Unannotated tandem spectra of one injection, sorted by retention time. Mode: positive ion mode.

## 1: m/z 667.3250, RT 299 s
{"mass_to_charge": [134.0948, 161.0980, 195.1166, 227.1219, 259.0872, 263.1421, 264.1143, 292.1095, 337.1449, 360.1540, 402.1845, 403.1823, 541.1748, 648.1541], "rel": [130, 159, 151, 138, 136, 185, 144, 1000, 149, 185, 146, 130, 133, 128]}

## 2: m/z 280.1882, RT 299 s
{"mass_to_charge": [148.8472, 151.1529, 196.0645, 201.9849, 237.1251, 244.1493, 246.1480, 256.1317, 261.1546, 278.2014], "rel": [434, 592, 777, 1000, 750, 645, 461, 408, 553, 382]}

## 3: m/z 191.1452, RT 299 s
{"mass_to_charge": [107.0504, 117.0886, 121.0706, 135.0693, 135.0860, 136.0887, 149.1004, 150.0925, 189.0119, 191.1434], "rel": [107, 75, 151, 190, 232, 107, 199, 75, 50, 1000]}

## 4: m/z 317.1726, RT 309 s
{"mass_to_charge": [201.0889, 238.9659, 242.0857, 250.9352, 315.0216, 315.2227, 315.2920, 317.1772], "rel": [150, 378, 259, 232, 127, 146, 187, 1000]}

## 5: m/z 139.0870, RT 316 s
{"mass_to_charge": [98.9874, 109.0750, 121.0581, 121.0800, 122.0764, 139.0886], "rel": [99, 32, 158, 76, 95, 1000]}

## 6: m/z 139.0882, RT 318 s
{"mass_to_charge": [95.0503, 121.0616, 121.0778, 139.0856], "rel": [129, 107, 142, 1000]}

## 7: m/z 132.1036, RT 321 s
{"mass_to_charge": [86.0966, 118.9222, 132.1008], "rel": [457, 34, 1000]}

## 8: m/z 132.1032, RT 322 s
{"mass_to_charge": [86.0958, 87.0916, 90.9019, 132.1044], "rel": [429, 35, 71, 1000]}

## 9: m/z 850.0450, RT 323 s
{"mass_to_charge": [175.9962, 217.1355, 229.9186, 235.9652, 276.0932, 319.9305, 347.9893, 351.0188, 471.9492, 563.9777, 676.9974, 808.0031, 809.0242, 850.0473], "rel": [100, 91, 106, 77, 78, 116, 111, 80, 78, 111, 84, 1000, 183, 141]}

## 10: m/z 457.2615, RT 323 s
{"mass_to_charge": [98.9665, 109.0991, 137.1359, 169.1329, 173.0180, 236.9934, 246.9571, 260.1075, 271.0472, 285.2433, 286.2458, 321.0763, 439.2207, 454.3173], "rel": [87, 91, 77, 96, 74, 107, 72, 65, 60, 1000, 218, 65, 107, 92]}

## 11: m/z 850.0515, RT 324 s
{"mass_to_charge": [232.9206, 245.9359, 248.9118, 388.0063, 398.7927, 423.0757, 451.9608, 543.9716, 675.9443, 695.9991, 807.9133, 807.9965, 809.0119, 850.0503], "rel": [108, 152, 155, 112, 114, 147, 143, 111, 181, 106, 138, 1000, 266, 376]}

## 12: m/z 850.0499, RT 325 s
{"mass_to_charge": [227.9246, 245.1326, 265.1448, 269.9308, 271.0126, 316.1762, 435.0874, 450.5360, 563.9631, 675.9604, 675.9979, 807.9953, 808.9998, 850.0515], "rel": [94, 77, 103, 81, 89, 76, 72, 66, 84, 89, 131, 1000, 130, 633]}

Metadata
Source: Staphylococcus capitis
MS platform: maXis
Extract: methanol
Material: bacterial culture supernatant extract
Medium: Tryptic Soy Broth
Setting: healthy human skin isolate
Project: Staphylococcus healthy skin isolates
Accession: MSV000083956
